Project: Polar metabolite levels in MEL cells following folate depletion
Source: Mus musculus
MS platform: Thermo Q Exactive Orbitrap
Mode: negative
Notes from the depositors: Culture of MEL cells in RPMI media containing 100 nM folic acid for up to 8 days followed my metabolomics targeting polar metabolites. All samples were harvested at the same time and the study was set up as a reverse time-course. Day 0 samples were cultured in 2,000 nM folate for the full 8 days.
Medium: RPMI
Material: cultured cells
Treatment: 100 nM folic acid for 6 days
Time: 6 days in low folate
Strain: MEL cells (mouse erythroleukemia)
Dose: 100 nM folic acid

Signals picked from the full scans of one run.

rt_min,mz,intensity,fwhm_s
4.90,106.041,9.0e5,6
4.90,173.096,8.3e5,17
4.90,170.092,8.2e5,17
4.90,178.051,8.0e5,6
4.90,111.020,7.8e5,6
4.90,163.063,7.7e5,6
4.90,85.030,6.7e5,43
4.90,159.068,6.0e5,6
4.90,131.036,5.9e5,6
4.90,99.009,5.7e5,113
4.90,175.063,5.2e5,6
4.93,174.099,1.0e7,19
4.95,94.981,1.3e7,9
4.95,172.958,2.0e6,6
4.95,232.925,1.0e6,6
5.10,100.986,2.7e6,119
5.10,122.968,1.2e6,48
5.10,107.036,9.4e5,9
5.10,132.057,5.9e5,9
5.10,232.925,5.8e5,6
5.12,95.980,6.4e5,15
5.19,130.088,9.0e5,6
5.31,89.025,3.8e6,9
5.31,131.091,5.1e5,6
5.36,111.009,1.3e6,18
5.39,94.981,1.1e7,22
5.39,89.025,8.0e6,7
5.39,85.030,6.9e5,13
5.46,122.968,6.3e5,38
5.48,111.009,1.4e6,7
5.48,294.994,7.1e5,93
5.48,85.030,6.9e5,10
5.51,99.009,5.8e5,36
5.53,89.025,1.4e7,9
5.56,130.088,3.7e7,20
5.56,137.105,7.4e6,20
5.56,144.031,6.2e5,81
5.63,94.981,9.8e6,10
5.63,111.009,1.5e6,17
5.65,128.036,7.6e5,20
5.70,89.025,1.6e7,20
5.70,85.030,7.0e5,19
5.75,128.036,1.3e6,6
5.94,128.036,1.8e6,12
5.94,160.062,6.3e5,40
5.99,89.025,1.4e7,6
6.01,155.002,1.0e6,17
6.04,131.091,1.6e6,22
6.04,85.030,9.8e5,10
6.04,208.986,6.3e5,189
6.06,111.009,2.3e6,17
6.13,85.030,1.3e6,9
6.18,102.020,8.3e5,10
6.23,112.988,2.5e6,12
6.30,85.030,1.9e6,17
6.30,102.020,1.3e6,9
6.32,228.994,2.1e6,51
6.32,194.992,6.3e5,30
6.32,83.014,5.8e5,35
6.35,190.036,5.6e6,33
6.35,347.027,4.8e6,33
6.35,391.034,2.8e6,25
6.35,94.981,2.5e6,13
6.35,189.005,1.7e6,30
6.35,381.032,8.8e5,29
6.35,364.053,7.8e5,30
6.35,390.038,7.4e5,22
6.37,129.020,2.7e7,40
6.37,191.020,1.8e7,46
6.37,89.025,1.4e7,14
6.37,111.009,4.5e6,30
6.37,383.048,4.1e6,32
6.37,145.015,1.6e6,24
6.37,365.038,1.6e6,33
6.37,203.083,1.5e6,22
6.37,288.042,6.7e5,27
6.40,233.031,9.5e6,74
6.40,173.010,9.0e6,43
6.40,226.997,6.1e6,51
6.40,112.988,3.1e6,12
6.40,99.009,3.0e6,45
6.40,142.999,2.9e6,48
6.40,148.044,1.9e6,23
6.40,102.020,1.3e6,19
6.40,87.009,6.9e5,14
6.40,163.025,5.7e5,51
6.42,154.058,1.5e6,23
6.42,101.025,6.3e5,23
6.44,177.041,1.1e6,85
6.47,289.038,2.8e6,29
6.47,85.030,1.9e6,19
6.47,130.088,1.8e6,16
6.47,186.046,5.6e5,52
6.52,141.017,6.6e5,26
6.54,187.042,2.6e6,52
6.54,94.981,1.9e6,14
6.54,119.035,6.1e5,7
6.71,222.099,1.2e6,17
6.83,111.009,2.0e6,12
6.90,128.036,1.8e6,32
